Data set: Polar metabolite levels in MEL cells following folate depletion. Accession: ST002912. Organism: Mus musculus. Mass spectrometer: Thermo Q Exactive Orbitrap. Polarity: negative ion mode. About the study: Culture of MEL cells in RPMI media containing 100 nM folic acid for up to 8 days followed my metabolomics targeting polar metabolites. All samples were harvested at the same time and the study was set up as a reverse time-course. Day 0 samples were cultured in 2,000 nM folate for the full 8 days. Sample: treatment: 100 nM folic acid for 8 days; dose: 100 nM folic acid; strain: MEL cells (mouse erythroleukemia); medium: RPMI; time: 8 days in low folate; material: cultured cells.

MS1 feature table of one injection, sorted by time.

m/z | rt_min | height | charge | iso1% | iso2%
166.997 | 8.21 | 3.8e4 | - | - | -
128.980 | 8.21 | 3.3e4 | - | - | -
237.077 | 8.21 | 2.9e4 | - | - | -
237.009 | 8.21 | 2.9e4 | - | - | -
321.047 | 8.24 | 3.6e5 | - | - | -
164.039 | 8.24 | 2.3e5 | - | - | -
173.082 | 8.24 | 1.8e5 | - | - | -
212.018 | 8.24 | 1.3e5 | - | - | -
385.053 | 8.24 | 1.2e5 | - | - | -
170.994 | 8.24 | 1.1e5 | - | - | -
128.983 | 8.24 | 9.8e4 | - | - | -
96.985 | 8.24 | 7.7e4 | - | - | -
170.053 | 8.24 | 6.3e4 | - | - | -
187.062 | 8.24 | 4.7e4 | - | - | -
257.968 | 8.24 | 4.5e4 | - | - | -
309.035 | 8.24 | 4.4e4 | - | - | -
137.987 | 8.24 | 4.1e4 | - | - | -
221.082 | 8.24 | 3.6e4 | - | - | -
245.115 | 8.28 | 1.1e5 | - | - | -
243.063 | 8.28 | 1.0e5 | - | - | -
387.020 | 8.28 | 8.2e4 | - | - | -
143.035 | 8.28 | 7.9e4 | - | - | -
399.043 | 8.28 | 7.3e4 | - | - | -
164.981 | 8.28 | 7.3e4 | - | - | -
145.051 | 8.28 | 6.0e4 | - | - | -
134.047 | 8.28 | 5.8e4 | - | - | -
113.025 | 8.28 | 5.7e4 | - | - | -
250.948 | 8.28 | 5.3e4 | - | - | -
113.036 | 8.28 | 4.7e4 | - | - | -
267.234 | 8.28 | 4.5e4 | - | - | -
120.973 | 8.28 | 4.3e4 | - | - | -
234.984 | 8.28 | 4.2e4 | - | - | -
325.019 | 8.28 | 4.1e4 | - | - | -
403.063 | 8.28 | 3.7e4 | - | - | -
168.955 | 8.28 | 3.5e4 | - | - | -
249.150 | 8.28 | 3.3e4 | - | - | -
133.015 | 8.32 | 4.6e5 | - | - | -
218.031 | 8.32 | 4.2e5 | 1 | 12 | -
277.105 | 8.32 | 3.5e5 | - | - | -
90.972 | 8.32 | 3.2e5 | - | - | -
172.002 | 8.32 | 2.8e5 | - | - | -
325.042 | 8.32 | 1.5e5 | - | - | -
363.022 | 8.32 | 8.3e4 | - | - | -
369.009 | 8.32 | 7.7e4 | - | - | -
201.052 | 8.32 | 5.6e4 | - | - | -
132.031 | 8.32 | 4.6e4 | - | - | -
211.098 | 8.32 | 4.1e4 | - | - | -
343.029 | 8.32 | 3.7e4 | - | - | -
195.030 | 8.32 | 3.6e4 | - | - | -
407.064 | 8.32 | 3.0e4 | - | - | -
305.046 | 8.36 | 2.5e5 | - | - | -
257.042 | 8.36 | 2.0e5 | - | - | -
379.017 | 8.36 | 1.6e5 | - | - | -
205.000 | 8.36 | 1.3e5 | - | - | -
406.045 | 8.36 | 9.9e4 | - | - | -
154.948 | 8.36 | 8.8e4 | - | - | -
167.021 | 8.36 | 8.4e4 | - | - | -
378.099 | 8.36 | 6.6e4 | - | - | -
124.988 | 8.36 | 5.1e4 | - | - | -
235.027 | 8.36 | 4.6e4 | - | - | -
90.028 | 8.36 | 3.7e4 | - | - | -
503.197 | 8.36 | 2.9e4 | - | - | -
409.045 | 8.40 | 2.6e5 | - | - | -
363.039 | 8.40 | 2.2e5 | - | - | -
267.026 | 8.40 | 2.0e5 | - | - | -
232.925 | 8.40 | 1.7e5 | - | - | -
195.051 | 8.40 | 1.5e5 | - | - | -
164.029 | 8.40 | 1.4e5 | - | - | -
232.984 | 8.40 | 9.7e4 | - | - | -
125.900 | 8.40 | 9.5e4 | - | - | -
408.048 | 8.40 | 7.1e4 | - | - | -
244.999 | 8.40 | 6.3e4 | - | - | -
112.041 | 8.40 | 4.6e4 | - | - | -
243.028 | 8.40 | 3.9e4 | - | - | -
137.025 | 8.40 | 3.7e4 | - | - | -
158.083 | 8.40 | 3.7e4 | - | - | -
127.077 | 8.40 | 3.0e4 | - | - | -
365.054 | 8.44 | 5.2e5 | - | - | -
355.053 | 8.44 | 5.1e5 | - | - | -
95.980 | 8.44 | 4.0e5 | - | - | -
116.983 | 8.44 | 2.3e5 | - | - | -
157.012 | 8.44 | 2.2e5 | - | - | -
181.072 | 8.44 | 1.8e5 | - | - | -
572.083 | 8.44 | 1.7e5 | - | - | -
337.059 | 8.44 | 1.7e5 | - | - | -
401.014 | 8.44 | 1.5e5 | - | - | -
664.121 | 8.44 | 1.4e5 | - | - | -
383.065 | 8.44 | 1.2e5 | - | - | -
382.036 | 8.44 | 1.1e5 | - | - | -
435.056 | 8.44 | 9.6e4 | - | - | -
190.008 | 8.44 | 8.4e4 | - | - | -
382.081 | 8.44 | 8.0e4 | - | - | -
168.082 | 8.44 | 5.8e4 | - | - | -
233.155 | 8.44 | 4.3e4 | - | - | -
308.068 | 8.47 | 4.4e5 | - | - | -
103.004 | 8.47 | 4.1e5 | - | - | -
135.035 | 8.47 | 3.1e5 | - | - | -
352.058 | 8.47 | 1.9e5 | - | - | -
128.983 | 8.47 | 1.8e5 | - | - | -
306.052 | 8.47 | 1.7e5 | - | - | -
